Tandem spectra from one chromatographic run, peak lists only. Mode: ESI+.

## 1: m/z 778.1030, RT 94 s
m/z       Intensity
86.094    85
155.071   134
157.083   999
331.848   136
473.221   91
498.834   80
511.680   103
567.673   80
632.685   136
666.749   83

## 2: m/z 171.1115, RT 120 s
m/z       Intensity
82.941    96
84.960    999
88.016    158
96.939    163
107.978   100
109.079   94
122.022   158
127.002   178
158.922   103
168.928   105

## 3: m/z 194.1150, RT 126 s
m/z       Intensity
105.072   97
107.049   703
116.931   82
128.896   64
135.044   999
153.139   85
172.023   78
176.937   108
180.950   68
188.923   74

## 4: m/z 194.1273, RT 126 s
m/z       Intensity
84.962    112
107.049   549
133.075   63
135.046   999
135.076   72
148.968   66
156.974   72
167.063   72
168.925   83
190.973   69

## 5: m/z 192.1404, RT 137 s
m/z       Intensity
105.071   292
107.049   601
118.942   56
133.031   65
133.065   178
135.045   999
136.057   82
153.953   59
172.969   66
192.137   82

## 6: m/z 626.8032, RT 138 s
m/z       Intensity
387.853   120
394.974   116
415.995   99
512.812   99
522.858   99
541.004   145
542.013   158
623.036   999
624.035   780
625.038   147

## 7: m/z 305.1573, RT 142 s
m/z       Intensity
83.060    76
84.082    207
123.026   86
151.007   80
158.925   81
178.086   68
200.103   75
208.121   70
260.977   88
305.157   999

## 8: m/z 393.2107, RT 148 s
m/z       Intensity
150.967   106
178.897   130
181.135   120
222.037   127
276.095   122
295.862   155
313.005   130
337.899   141
340.867   101
393.210   999

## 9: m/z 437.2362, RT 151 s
m/z       Intensity
84.045    73
84.960    90
188.920   98
279.808   130
281.840   110
295.155   79
341.293   88
341.980   82
343.911   86
437.233   999

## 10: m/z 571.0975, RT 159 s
m/z       Intensity
226.027   34
279.091   50
293.014   144
301.074   999
302.077   158
303.073   40

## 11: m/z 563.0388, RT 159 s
m/z       Intensity
156.011   234
204.043   117
271.033   152
279.092   313
293.014   999
294.017   202
308.979   138
326.987   291
344.998   519
363.011   230

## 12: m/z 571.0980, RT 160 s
m/z       Intensity
124.086   20
226.026   25
279.092   90
293.014   168
295.012   25
301.073   999
302.075   142
303.072   60
363.009   20

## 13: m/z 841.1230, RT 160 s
m/z       Intensity
279.092   210
293.015   392
295.010   38
301.074   999
302.076   137
303.069   69
311.019   52
579.002   25
587.065   39
597.016   40

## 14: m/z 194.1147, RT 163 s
m/z       Intensity
95.057    121
107.049   579
108.044   167
108.058   134
118.993   127
119.093   123
123.084   144
133.071   109
135.044   999
188.885   137

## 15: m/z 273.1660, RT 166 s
m/z       Intensity
92.050    554
108.044   999
116.029   249
116.999   106
124.002   117
156.012   753
193.001   111
210.955   109
211.034   106
227.092   122

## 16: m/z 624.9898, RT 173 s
m/z       Intensity
351.959   22
413.976   27
455.990   30
476.001   32
477.988   63
540.007   129
541.009   28
558.012   43
622.029   999
623.030   163

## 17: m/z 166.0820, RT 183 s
m/z       Intensity
84.961    999
102.968   51
103.056   79
106.999   48
112.018   55
120.081   112
121.085   54
122.023   59
124.087   104
159.100   46

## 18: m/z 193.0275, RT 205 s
m/z       Intensity
106.971   112
107.049   894
108.052   161
113.986   101
135.045   999
139.987   119
143.989   105
150.026   114
155.046   112
186.935   99

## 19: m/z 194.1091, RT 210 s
m/z       Intensity
107.048   676
108.051   134
109.056   73
113.070   85
114.958   64
123.011   81
133.987   72
135.044   999
170.990   66
190.010   76

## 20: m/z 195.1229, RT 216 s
m/z       Intensity
78.987    62
99.987    69
107.049   491
111.984   59
135.045   999
136.049   123
137.131   54
149.952   57
153.029   54
171.048   114

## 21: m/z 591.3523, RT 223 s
m/z       Intensity
91.057    48
105.071   39
117.072   25
233.130   185
278.191   999
279.194   231
280.199   49
388.860   29
400.962   25
508.773   23

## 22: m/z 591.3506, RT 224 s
m/z       Intensity
91.056    33
105.069   32
191.084   32
192.088   32
233.131   217
234.135   54
278.190   999
279.196   161
280.189   31
310.135   28

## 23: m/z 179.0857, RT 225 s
m/z       Intensity
91.051    129
93.074    92
120.082   112
123.044   103
150.046   103
152.063   344
154.982   97
163.960   99
176.061   92
179.084   999

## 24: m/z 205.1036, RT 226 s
m/z       Intensity
84.961    197
91.055    116
152.061   103
156.109   111
166.079   160
189.066   176
190.079   468
202.077   393
203.086   999
205.103   381

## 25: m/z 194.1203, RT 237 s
m/z       Intensity
76.931    118
99.003    91
106.992   79
107.051   465
135.044   999
136.933   71
149.036   87
160.925   54
175.094   56
179.079   91

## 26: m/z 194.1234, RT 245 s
m/z       Intensity
77.041    52
84.961    143
98.060    67
105.071   54
107.049   161
116.933   59
133.067   67
135.045   999
136.049   73
170.964   71

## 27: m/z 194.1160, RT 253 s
m/z       Intensity
79.056    70
107.052   200
108.052   51
116.998   53
135.044   999
137.064   89
150.109   93
153.140   51
156.981   89
183.975   57

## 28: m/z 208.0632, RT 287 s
m/z       Intensity
84.958    999
125.094   345
140.963   273
150.936   467
151.039   309
151.116   352
184.111   345
191.089   316
201.107   367
206.058   331

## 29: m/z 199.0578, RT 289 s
m/z       Intensity
88.992    311
91.056    485
92.057    246
98.988    297
116.997   261
124.115   275
137.963   297
184.112   999
185.117   297
188.057   528

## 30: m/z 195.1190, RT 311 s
m/z       Intensity
80.053    89
91.053    56
93.047    89
107.050   401
117.000   65
135.045   999
136.052   179
147.018   84
169.136   63
192.977   56

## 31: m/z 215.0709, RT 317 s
m/z       Intensity
103.008   409
107.057   530
121.015   481
140.916   530
142.913   409
157.026   433
157.086   505
185.032   433
212.108   999
213.112   409

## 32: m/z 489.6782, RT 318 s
m/z       Intensity
268.097   82
314.087   104
319.098   77
328.103   323
329.105   34
333.113   406
334.114   45
342.118   999
343.121   120
489.679   107

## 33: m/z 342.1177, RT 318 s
m/z       Intensity
268.098   999
269.102   123
314.086   240
316.086   86
319.097   137
328.100   204
329.106   90
333.116   152
340.131   158
342.118   739

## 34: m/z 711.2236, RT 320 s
m/z       Intensity
336.121   173
337.122   36
388.071   52
398.093   635
399.095   150
400.097   27
416.102   999
417.106   229
418.104   36
711.226   34

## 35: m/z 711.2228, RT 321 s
m/z       Intensity
336.120   162
337.126   27
370.057   32
388.072   42
398.091   705
399.096   154
400.097   33
416.102   999
417.105   178
418.106   38

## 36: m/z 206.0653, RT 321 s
m/z       Intensity
82.982    222
84.957    174
84.996    516
103.011   511
113.965   182
121.019   619
153.867   174
173.082   210
181.044   178
184.115   999

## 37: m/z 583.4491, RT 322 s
m/z       Intensity
128.953   62
270.273   39
270.314   999
271.319   130
336.121   326
337.125   65
346.091   49
414.761   41
416.090   74
468.767   43

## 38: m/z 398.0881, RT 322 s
m/z       Intensity
268.096   316
280.066   208
298.078   673
316.086   712
328.084   233
334.096   678
336.121   999
337.125   261
388.066   228
398.091   764

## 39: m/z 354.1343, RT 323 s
m/z       Intensity
268.098   999
269.100   159
276.091   91
305.082   91
314.086   305
316.088   174
319.099   98
328.101   345
334.097   177
342.118   233

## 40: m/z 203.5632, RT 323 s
m/z       Intensity
82.981    685
84.997    496
97.031    255
103.007   986
145.067   385
152.059   261
153.050   359
156.082   274
184.112   999
188.059   274

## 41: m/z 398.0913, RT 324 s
m/z       Intensity
83.063    215
268.097   393
276.093   311
280.063   272
298.077   636
316.086   993
334.096   999
336.121   538
388.073   223
398.089   798

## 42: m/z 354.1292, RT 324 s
m/z       Intensity
268.098   999
269.101   147
298.077   136
305.083   119
314.087   274
316.087   175
328.101   363
333.112   142
334.097   186
342.118   316

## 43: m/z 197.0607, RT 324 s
m/z       Intensity
91.054    796
125.072   578
125.937   765
136.050   734
168.081   578
170.964   765
180.079   671
184.110   999
190.052   780
195.113   640

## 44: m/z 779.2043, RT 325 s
m/z       Intensity
262.927   24
336.121   999
337.125   207
390.107   113
391.116   21
466.077   118
586.933   25
596.967   24
685.215   39
712.691   21

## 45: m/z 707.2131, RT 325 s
m/z       Intensity
316.078   25
336.122   276
337.122   38
388.067   32
398.092   549
399.093   128
416.102   999
417.106   109
418.106   28

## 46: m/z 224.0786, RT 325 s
m/z       Intensity
84.995    485
98.974    224
102.958   206
103.006   210
113.962   304
114.969   224
131.971   188
184.114   387
198.131   206
212.106   999

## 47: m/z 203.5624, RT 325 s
m/z       Intensity
82.981    350
118.969   151
121.018   155
127.054   191
144.993   155
160.923   203
174.092   159
184.115   999
188.093   155
196.110   167

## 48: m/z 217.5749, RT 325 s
m/z       Intensity
82.980    89
84.997    206
103.008   181
121.015   95
132.081   85
184.110   529
185.116   155
190.045   92
212.107   999
213.112   121

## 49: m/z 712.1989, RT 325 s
m/z       Intensity
158.965   35
328.086   33
336.119   380
360.080   34
388.076   34
398.091   721
399.099   118
400.099   37
416.103   999
417.105   278

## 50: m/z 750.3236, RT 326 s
m/z       Intensity
90.977    41
317.274   31
336.122   999
337.126   202
338.131   45
412.930   26
437.192   171
438.192   34
439.211   27
576.398   34

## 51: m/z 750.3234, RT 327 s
m/z       Intensity
240.900   21
336.122   999
337.124   132
338.129   28
437.194   233
438.197   67

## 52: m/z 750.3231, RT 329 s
m/z       Intensity
336.121   999
337.124   178
338.127   27
437.193   215
438.197   53

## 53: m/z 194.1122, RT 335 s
m/z       Intensity
98.979    33
107.051   297
111.100   38
113.942   50
135.044   999
136.050   38
136.930   51
139.089   45
149.061   39
152.971   36

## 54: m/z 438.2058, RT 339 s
m/z       Intensity
128.954   999
130.968   340
174.977   329
180.172   439
211.092   549
245.958   538
254.921   340
356.889   384
360.984   428

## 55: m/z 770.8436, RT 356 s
m/z       Intensity
120.079   119
158.961   142
200.951   196
211.033   110
226.954   399
304.910   103
373.920   112
437.193   999
438.194   194
494.852   105

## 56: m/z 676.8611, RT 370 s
m/z       Intensity
90.975    87
177.964   83
200.954   622
255.921   81
266.918   95
319.184   97
336.121   999
336.937   233
337.122   111
675.332   87

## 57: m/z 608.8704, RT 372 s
m/z       Intensity
90.982    112
132.987   93
133.991   110
200.955   999
226.955   216
242.944   93
299.109   96
397.129   100
439.211   102
607.309   125

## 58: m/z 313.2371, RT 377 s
m/z       Intensity
91.055    75
121.100   67
148.083   75
184.113   77
207.177   120
212.109   95
250.033   81
268.097   999
282.281   73
311.249   85

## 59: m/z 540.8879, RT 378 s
m/z       Intensity
90.980    182
91.054    144
145.103   110
158.966   237
200.955   999
248.916   124
360.327   132
365.025   121
495.102   113
538.431   113

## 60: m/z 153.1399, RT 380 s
m/z       Intensity
97.084    63
98.085    117
111.091   146
127.084   34
153.138   999

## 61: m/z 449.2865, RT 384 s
m/z       Intensity
128.952   187
156.076   102
198.952   99
217.117   136
230.064   102
286.225   123
311.194   93
403.140   120
447.269   88
449.288   999

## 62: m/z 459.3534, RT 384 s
m/z       Intensity
103.013   546
128.953   919
184.975   466
228.239   999
253.060   479
256.907   599
319.281   439
371.133   759
390.303   559
411.119   453

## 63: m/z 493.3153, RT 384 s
m/z       Intensity
107.084   116
157.086   166
198.988   122
253.100   105
293.299   138
319.238   149
357.234   105
423.139   180
451.167   113
493.310   999

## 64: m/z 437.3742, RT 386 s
m/z       Intensity
81.068    512
90.974    573
109.100   512
128.959   633
156.963   658
184.886   548
188.037   548
210.183   560
385.322   950
402.340   999

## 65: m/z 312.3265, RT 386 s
m/z       Intensity
110.105   96
184.107   78
212.114   91
225.035   82
225.162   96
228.229   107
268.098   714
268.265   78
270.131   78
312.324   999

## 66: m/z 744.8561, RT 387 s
m/z       Intensity
128.957   149
150.088   108
184.076   140
200.953   999
216.066   108
221.175   110
336.926   208
446.831   127
520.874   108
536.872   137

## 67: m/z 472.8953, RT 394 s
m/z       Intensity
130.162   120
133.982   149
145.905   87
161.095   91
200.952   999
217.086   100
242.253   111
413.263   87
470.310   89
471.325   147

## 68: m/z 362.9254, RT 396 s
m/z       Intensity
90.978    999
149.027   69
158.964   346
161.013   69
212.201   96
226.950   71
241.268   75
305.206   77
344.285   87
361.255   104

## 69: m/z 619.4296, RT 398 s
m/z       Intensity
269.941   199
393.969   269
413.973   424
415.971   219
455.994   204
475.994   284
477.979   237
540.003   999
541.002   232
558.017   367

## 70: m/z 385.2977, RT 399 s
m/z       Intensity
96.997    548
172.118   470
184.888   999
209.190   402
223.071   627
236.159   323
252.968   353
321.339   392
369.135   431
383.316   362

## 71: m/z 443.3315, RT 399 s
m/z       Intensity
79.056    73
128.951   107
175.022   61
176.981   68
191.034   82
198.074   75
323.237   64
326.331   66
362.304   61
443.334   999

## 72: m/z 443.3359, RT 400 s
m/z       Intensity
90.977    58
103.001   54
106.970   68
123.039   58
128.951   106
184.890   78
225.037   55
282.287   74
377.240   86
443.335   999

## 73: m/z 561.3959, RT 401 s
m/z       Intensity
128.952   69
158.962   62
184.890   90
226.947   64
250.285   58
297.238   69
357.139   65
559.419   58
559.518   166
561.401   999

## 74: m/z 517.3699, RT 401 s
m/z       Intensity
175.036   73
184.885   45
227.089   45
240.999   112
252.880   41
284.300   52
310.836   46
502.354   45
515.281   83
517.371   999

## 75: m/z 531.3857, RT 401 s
m/z       Intensity
128.147   111
200.952   200
226.948   128
242.851   78
343.203   72
353.116   69
451.811   74
494.145   72
529.415   126
531.390   999

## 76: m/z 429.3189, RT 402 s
m/z       Intensity
90.977    912
132.983   51
156.986   51
158.965   999
159.972   52
164.988   55
226.955   163
241.237   57
427.304   95
429.317   912

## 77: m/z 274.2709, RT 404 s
m/z       Intensity
88.074    152
106.084   150
111.123   87
146.019   78
149.114   100
155.082   100
230.139   143
254.251   82
256.268   163
274.274   999

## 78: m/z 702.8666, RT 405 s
m/z       Intensity
90.976    92
158.962   433
184.078   325
218.922   77
226.952   999
253.877   86
294.860   148
295.863   160
362.924   176
498.539   92

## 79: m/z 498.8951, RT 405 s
m/z       Intensity
83.060    146
90.979    999
158.964   621
184.887   263
197.878   110
226.951   747
252.874   181
496.829   203
497.265   183
497.334   124

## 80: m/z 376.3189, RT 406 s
m/z       Intensity
80.948    96
128.952   225
158.968   121
224.877   99
276.899   86
277.134   56
283.130   80
321.128   62
338.273   64
376.320   999

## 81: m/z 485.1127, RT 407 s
m/z       Intensity
90.979    60
93.033    35
158.962   57
202.907   35
228.224   46
255.229   64
256.267   64
283.260   73
300.809   41
485.114   999

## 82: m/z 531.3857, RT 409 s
m/z       Intensity
90.977    91
158.963   83
164.005   46
200.955   106
214.222   52
226.952   84
283.262   427
284.265   334
397.181   46
531.387   999

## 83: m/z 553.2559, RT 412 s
m/z       Intensity
123.082   52
228.232   58
297.270   52
419.188   104
438.234   59
550.639   213
550.854   51
551.336   63
551.644   96
553.256   999

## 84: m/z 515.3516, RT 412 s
m/z       Intensity
184.891   284
228.232   312
256.268   915
257.261   150
283.263   999
284.265   301
311.293   127
512.505   136
513.504   128
515.354   651

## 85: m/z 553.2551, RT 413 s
m/z       Intensity
133.088   27
209.078   27
257.075   27
375.212   31
419.182   107
451.206   28
550.633   107
550.992   39
551.635   78
553.258   999

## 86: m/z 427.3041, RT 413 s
m/z       Intensity
90.977    625
110.947   50
112.074   50
127.112   56
158.964   381
169.172   60
189.015   49
226.950   187
284.983   69
427.301   999

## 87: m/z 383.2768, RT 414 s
m/z       Intensity
82.939    55
128.954   55
131.086   55
209.080   64
211.100   84
219.169   63
233.114   63
299.165   99
366.334   59
383.276   999

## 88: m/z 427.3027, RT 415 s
m/z       Intensity
90.976    999
115.956   68
158.963   479
159.010   67
184.887   178
226.955   298
267.125   67
357.146   105
425.283   594
427.302   769

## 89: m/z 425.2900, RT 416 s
m/z       Intensity
81.069    145
82.944    280
83.063    175
119.002   155
187.072   138
313.092   125
350.337   152
357.149   503
365.156   135
425.289   999

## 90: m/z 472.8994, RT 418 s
m/z       Intensity
129.958   77
158.964   216
168.141   111
195.100   77
198.956   75
200.952   999
265.968   87
268.949   77
470.275   85
471.328   587

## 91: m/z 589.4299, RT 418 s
m/z       Intensity
184.894   85
205.084   62
210.985   95
250.177   101
252.877   245
281.295   107
320.864   89
321.863   92
587.402   63
589.427   999

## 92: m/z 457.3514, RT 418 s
m/z       Intensity
164.936   73
181.119   50
184.889   134
186.891   69
272.239   43
319.213   62
329.134   79
390.421   46
455.283   64
457.350   999

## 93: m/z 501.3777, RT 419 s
m/z       Intensity
90.977    792
158.965   442
159.967   62
184.889   220
226.950   191
240.237   90
252.872   105
437.138   42
438.234   33
501.380   999

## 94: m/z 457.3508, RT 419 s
m/z       Intensity
117.070   40
166.030   43
184.889   178
204.961   33
227.136   37
252.875   68
268.266   40
455.285   42
455.359   34
457.350   999

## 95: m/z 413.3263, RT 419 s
m/z       Intensity
90.978    142
121.063   67
140.068   60
142.956   57
172.114   58
208.166   60
226.957   53
285.111   65
344.974   55
413.324   999

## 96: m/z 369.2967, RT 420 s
m/z       Intensity
90.974    92
179.108   108
184.886   357
185.879   159
199.098   114
199.134   90
285.255   116
309.324   88
325.319   88
369.301   999

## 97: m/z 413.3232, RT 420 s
m/z       Intensity
83.062    57
184.893   37
219.136   34
270.241   33
309.157   41
343.064   34
345.199   39
345.239   44
371.159   62
413.324   999

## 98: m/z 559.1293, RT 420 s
m/z       Intensity
90.977    190
128.954   82
216.920   116
226.960   77
253.887   60
283.267   294
311.296   120
312.298   73
421.041   69
559.129   999

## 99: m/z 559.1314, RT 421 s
m/z       Intensity
80.949    20
90.977    100
158.966   26
225.045   33
283.266   35
285.005   37
311.294   121
357.146   28
556.530   24
559.133   999

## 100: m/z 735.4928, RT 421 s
m/z       Intensity
83.060    999
90.977    445
158.964   288
184.075   398
200.955   315
226.955   946
264.924   117
336.927   270
635.403   173
735.486   124

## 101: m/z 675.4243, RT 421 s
m/z       Intensity
90.976    37
128.956   68
200.953   999
226.950   70
264.927   54
268.940   34
336.928   108
517.409   31
673.388   33
675.424   351

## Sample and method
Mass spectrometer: maXis
This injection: method: polar C18 reverse phase, positive ESI, maXis Q-ToF; run type: pooled QC
Dataset: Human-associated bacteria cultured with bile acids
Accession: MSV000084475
